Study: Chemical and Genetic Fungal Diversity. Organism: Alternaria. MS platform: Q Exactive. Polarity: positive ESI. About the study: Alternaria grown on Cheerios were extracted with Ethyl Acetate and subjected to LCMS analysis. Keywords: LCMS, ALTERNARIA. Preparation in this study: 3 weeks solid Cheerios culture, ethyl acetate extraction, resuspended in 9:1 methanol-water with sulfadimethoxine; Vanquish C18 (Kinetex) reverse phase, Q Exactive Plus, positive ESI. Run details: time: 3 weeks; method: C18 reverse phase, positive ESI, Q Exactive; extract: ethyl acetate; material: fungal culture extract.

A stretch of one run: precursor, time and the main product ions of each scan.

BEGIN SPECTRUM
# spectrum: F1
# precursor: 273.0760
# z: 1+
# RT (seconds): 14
   ProductMz    Intensity
     85.0285            2
    104.1071            4
    156.0422           69
    161.0203            2
    175.0566            5
    182.0539            9
    183.0339            3
    183.0516            3
    184.0591            2
    187.0367            3
    193.0661            4
    194.0717            8
    205.0698            2
    213.0444            4
    223.0663            3
    273.0753          100
END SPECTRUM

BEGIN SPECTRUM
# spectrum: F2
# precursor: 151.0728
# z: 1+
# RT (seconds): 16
   ProductMz    Intensity
     68.9822            7
     82.0138           12
     84.0557           13
     86.9927           11
     98.0126            4
    100.0244           34
    101.0251            3
    105.0034           12
    107.0178            3
    107.9599           14
    110.0085           17
    110.0602            3
    118.0350           11
    120.0256            5
    128.0193          100
    129.0204           10
    129.0308            9
    134.0600            3
    146.0299           18
    151.0728           64
END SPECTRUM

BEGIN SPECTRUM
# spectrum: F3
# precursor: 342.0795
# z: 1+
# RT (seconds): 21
   ProductMz    Intensity
    109.1013            4
    139.0728           31
    151.0728           44
    163.0749            4
    180.0880            3
    260.0249            6
    278.0367           83
    279.0413            4
    296.0472           42
    301.0526          100
    302.0570            8
    309.1169            5
    319.0633           28
    342.0791            4
END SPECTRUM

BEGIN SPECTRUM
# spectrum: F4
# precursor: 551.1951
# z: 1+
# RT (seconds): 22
   ProductMz    Intensity
    136.0619           31
    152.0568          100
    268.1044           27
    284.1000            6
END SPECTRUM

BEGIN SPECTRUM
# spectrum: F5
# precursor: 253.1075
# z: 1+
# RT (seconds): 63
   ProductMz    Intensity
     57.0702           12
     67.0544            8
     69.0699           11
     81.0699           14
     95.0856           16
     99.0441            8
    109.1013           12
    123.1168            8
    147.0804            9
    175.0754           73
    188.0706           15
    189.0907           37
    193.0488            9
    193.0856           21
    195.0654           11
    211.0605           18
    212.1281           31
    217.0853           30
    235.0962          100
    235.1335            8
    236.1014           13
    253.1055           54
END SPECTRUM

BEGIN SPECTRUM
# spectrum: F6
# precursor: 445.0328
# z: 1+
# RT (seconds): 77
   ProductMz    Intensity
    110.0600           12
    134.0601           47
    151.9794           10
    181.9896           10
    194.9611           18
    205.9896           14
    222.9921           28
    224.0005          100
    241.0017           18
    242.0114           21
    267.9896           16
    272.0254           25
    273.0321           36
    296.0243           51
    297.0316           69
    314.0349           30
    315.0425           57
    339.0423           29
    341.0191           10
    356.0459           12
    359.0309           21
    360.0774           25
END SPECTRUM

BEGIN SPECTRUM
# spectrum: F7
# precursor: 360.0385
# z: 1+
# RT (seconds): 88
   ProductMz    Intensity
    116.1071            6
    177.0891            3
    216.1237            4
    257.0895            6
    272.0818            2
    337.0707            2
    360.0382          100
END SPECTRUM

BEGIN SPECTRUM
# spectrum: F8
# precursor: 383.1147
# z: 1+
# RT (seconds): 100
   ProductMz    Intensity
    130.0652            6
    139.0732            6
    151.0725            8
    172.0757            4
    183.0985            3
    247.0211            6
    259.0213           18
    271.0194            3
    289.0321           77
    290.0352           19
    291.0307           14
    301.0319          100
    302.0354           26
    303.0288           18
    319.0423           34
    320.0451            9
    329.0461            3
    337.0551           10
END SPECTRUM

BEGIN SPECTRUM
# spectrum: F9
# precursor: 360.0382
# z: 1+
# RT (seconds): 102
   ProductMz    Intensity
    116.1071            5
    123.1167            2
    216.1235            2
    257.0899            7
    360.0382          100
END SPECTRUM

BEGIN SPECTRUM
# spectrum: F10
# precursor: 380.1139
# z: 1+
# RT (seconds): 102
   ProductMz    Intensity
    130.0651            4
    148.0753            3
    190.0860            6
    245.0238            5
    257.0244           12
    269.0232            3
    287.0349           78
    288.0382            6
    299.0349          100
    300.0387            8
    317.0450           33
    318.0468            4
    335.0557           12
    380.1106            5
END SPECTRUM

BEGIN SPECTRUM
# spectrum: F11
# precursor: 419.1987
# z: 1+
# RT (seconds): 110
   ProductMz    Intensity
    161.0546            8
    205.0810           54
    237.1071           16
    249.1071          100
    250.1105            5
    419.2007           21
END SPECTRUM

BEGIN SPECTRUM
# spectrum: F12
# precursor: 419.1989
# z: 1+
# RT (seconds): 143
   ProductMz    Intensity
    161.0547            5
    193.0809            4
    205.0809           46
    237.1070           15
    249.1070          100
    250.1099            6
    419.1997           24
END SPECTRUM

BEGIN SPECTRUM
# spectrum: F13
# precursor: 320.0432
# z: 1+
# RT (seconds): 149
   ProductMz    Intensity
     56.9651            7
     84.9598           28
    116.0708            7
    133.0649           22
    135.0442           52
    139.0731           10
    151.0730            8
    207.0330           54
    221.0117           20
    225.0434           52
    231.0657           12
    235.0284           10
    239.0229           11
    251.0224           11
    257.0811            7
    259.0594            7
    261.0213           16
    269.0334          100
    274.0709           17
    279.0167           35
    287.0439           63
    297.0275           57
END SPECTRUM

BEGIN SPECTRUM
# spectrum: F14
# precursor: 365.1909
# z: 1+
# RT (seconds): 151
   ProductMz    Intensity
     81.0699            4
    120.0574           24
    122.0545            7
    123.1171            4
    133.0648            8
    135.0440           13
    139.0728           13
    151.0728           25
    165.0883           58
    183.0992           10
    189.1645            3
    195.0990          100
    196.1015            5
    220.0953            5
    227.1252           31
    261.0211            5
    273.0608            9
    281.0699            3
    325.0363            8
    329.2108            8
    347.2213            5
END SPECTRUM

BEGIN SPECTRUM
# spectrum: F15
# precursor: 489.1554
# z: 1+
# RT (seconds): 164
   ProductMz    Intensity
    138.0226            3
    156.0331            5
    220.0644            3
    236.0592           17
    238.0750           22
    254.0700           54
    256.0860            4
    264.0535           13
    282.0649          100
    283.0669            7
    300.0754           36
    305.0806           10
    427.1554            3
    471.1432            8
    489.1541           33
END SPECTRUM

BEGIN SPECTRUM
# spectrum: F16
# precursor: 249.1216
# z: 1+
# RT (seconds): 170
   ProductMz    Intensity
    107.0104           18
    120.0808           16
    124.0733           43
    125.0210            5
    162.0913            7
    166.0862           10
    208.0945          100
    209.0980            5
END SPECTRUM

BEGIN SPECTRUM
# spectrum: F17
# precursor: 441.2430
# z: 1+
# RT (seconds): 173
   ProductMz    Intensity
    151.0727           26
    153.0884           44
    165.0884           59
    181.0832            8
    183.0990           42
    195.0990          100
    196.1030            6
    215.1246            3
    227.1252           23
    239.1249            4
    271.1515            4
    345.1641           17
    377.1904            3
    409.2169            6
END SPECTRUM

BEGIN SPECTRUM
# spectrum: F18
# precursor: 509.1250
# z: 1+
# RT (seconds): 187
   ProductMz    Intensity
    234.0427            5
    252.0542           16
    270.0650          100
    271.0687            6
    288.0756           27
    293.0808            8
    424.1058           19
    442.1172           32
    443.1211            4
    465.1332            6
    468.1348           10
    486.1527            3
END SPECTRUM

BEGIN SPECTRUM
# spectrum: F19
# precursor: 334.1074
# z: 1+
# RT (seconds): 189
   ProductMz    Intensity
    102.0932            5
    120.0593           13
    123.1187            7
    141.0678            4
    158.9965            7
    177.0070           11
    183.9927            3
    202.1075            5
    234.0429            5
    252.0540           13
    270.0651          100
    271.0682            7
    288.0759           49
    293.0825           18
    311.0928            7
END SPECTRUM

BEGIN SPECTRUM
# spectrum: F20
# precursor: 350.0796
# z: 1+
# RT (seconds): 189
   ProductMz    Intensity
     86.0964            3
    123.1169            7
    143.0942            9
    157.1335            4
    202.1075           12
    211.9641           15
    212.0708            7
    216.1232            5
    229.9748            5
    243.1465            6
    250.0159            7
    250.1544            6
    268.0268          100
    269.0304            7
    286.0373           50
    291.0423            6
    304.0476            8
    309.0531           64
    310.0569            5
    327.0636           17
    331.1111            3
    350.0792            9
END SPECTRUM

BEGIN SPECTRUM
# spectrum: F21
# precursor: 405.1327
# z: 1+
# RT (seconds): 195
   ProductMz    Intensity
    197.0487            3
    215.0592            3
    222.0420            4
    240.0542           14
    258.0650          100
    259.0684            5
    264.1652            3
    276.0755           22
    281.0809            9
    348.0894            7
    349.0972           12
    362.1057            9
    363.1137            9
    386.2029            4
END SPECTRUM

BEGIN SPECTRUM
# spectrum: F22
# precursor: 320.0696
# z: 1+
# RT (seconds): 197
   ProductMz    Intensity
    120.0575           15
    123.1168            4
    145.1012            5
    151.0391            6
    158.9739            6
    159.0918            5
    160.0953            6
    179.1067            4
    195.1167            4
    213.1276           12
    231.1382            4
    238.0155            6
    256.0268           61
    257.0294            4
    259.0603           10
    274.0374           65
    275.0397            4
    279.0427          100
    280.0455            9
    297.0532           20
    302.1576            6
    320.0693           13
END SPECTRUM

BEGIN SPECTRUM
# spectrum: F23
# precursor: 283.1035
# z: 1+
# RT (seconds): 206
   ProductMz    Intensity
    164.1069            4
    194.1150            7
    242.0764            5
    259.0957            3
    260.0874          100
    261.0916            6
    278.0980            8
    283.1034           56
END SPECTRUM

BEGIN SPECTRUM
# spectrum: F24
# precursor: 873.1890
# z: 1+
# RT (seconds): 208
   ProductMz    Intensity
    273.0428           11
    291.0540           48
    307.0490            5
    309.0644          100
    310.0678            8
    317.0326           10
    327.0750           12
    332.0805            7
    335.0436           44
    336.0471            4
    353.0542           33
    358.0594            5
    471.1113           14
    489.1220           18
    507.1326           13
    533.1120           25
    534.1152            5
    551.1229           75
    552.1262           13
    577.1014            5
    595.1121           94
    596.1154           19
END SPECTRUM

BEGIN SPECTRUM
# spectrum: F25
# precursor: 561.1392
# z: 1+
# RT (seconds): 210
   ProductMz    Intensity
    216.1233            3
    217.0858            5
    243.0648            4
    257.0785           50
    258.0823            3
    261.0757            6
    265.0474            4
    283.0578           40
    284.0612            3
    301.0683          100
    302.0718            9
    499.1394            6
    517.1474            4
    543.1298            4
    561.1354           20
END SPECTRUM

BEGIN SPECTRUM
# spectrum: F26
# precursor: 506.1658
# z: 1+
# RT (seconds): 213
   ProductMz    Intensity
    125.0598            4
    139.0749            8
    151.0728           11
    167.0704            6
    168.1020            3
    184.0970          100
    185.1005            7
    255.0655            3
    261.0760            5
    267.1705           12
    273.0760           19
    274.0794            5
    295.1653           13
    296.1684            3
    305.0648            3
END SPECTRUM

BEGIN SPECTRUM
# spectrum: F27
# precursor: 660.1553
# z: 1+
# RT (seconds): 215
   ProductMz    Intensity
    217.0859            4
    219.0652           18
    231.0652           17
    243.0653            9
    245.0441            4
    257.0444            5
    259.0602            6
    261.0759           84
    262.0791            7
    263.0551           24
    269.0446           11
    277.0705           11
    287.0550            4
    303.0499          100
    304.0533           22
    305.0655           80
    306.0692            7
    321.0605           13
    322.0642            3
    323.0761           66
    324.0800            6
    341.1362            6
END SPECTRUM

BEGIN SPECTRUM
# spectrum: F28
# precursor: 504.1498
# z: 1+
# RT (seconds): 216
   ProductMz    Intensity
    125.0598            4
    139.0744            9
    151.0728            6
    167.0705            5
    168.1020            4
    170.0600            4
    184.0970          100
    185.1003            5
    202.1805            5
    231.0653           12
    257.0444            5
    267.1704           14
    273.0758            9
    277.0709            4
    295.1652           16
    303.0501           42
    304.0538            3
    323.1601            3
    404.1350            4
END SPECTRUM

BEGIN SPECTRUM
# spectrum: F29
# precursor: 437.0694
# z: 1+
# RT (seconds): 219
   ProductMz    Intensity
    287.0703           40
    288.0751            8
    299.0702           43
    300.0736            6
    315.0652           46
    316.0725          100
    317.0772           18
    419.2037           13
    437.0693           32
END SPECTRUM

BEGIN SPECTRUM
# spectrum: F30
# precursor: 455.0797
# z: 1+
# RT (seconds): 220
   ProductMz    Intensity
    259.0750            4
    287.0703          100
    288.0749           18
    307.0600            4
    315.0652           93
    316.0717           48
    317.0768            6
    333.0756           17
    437.0689            5
    455.0797            4
END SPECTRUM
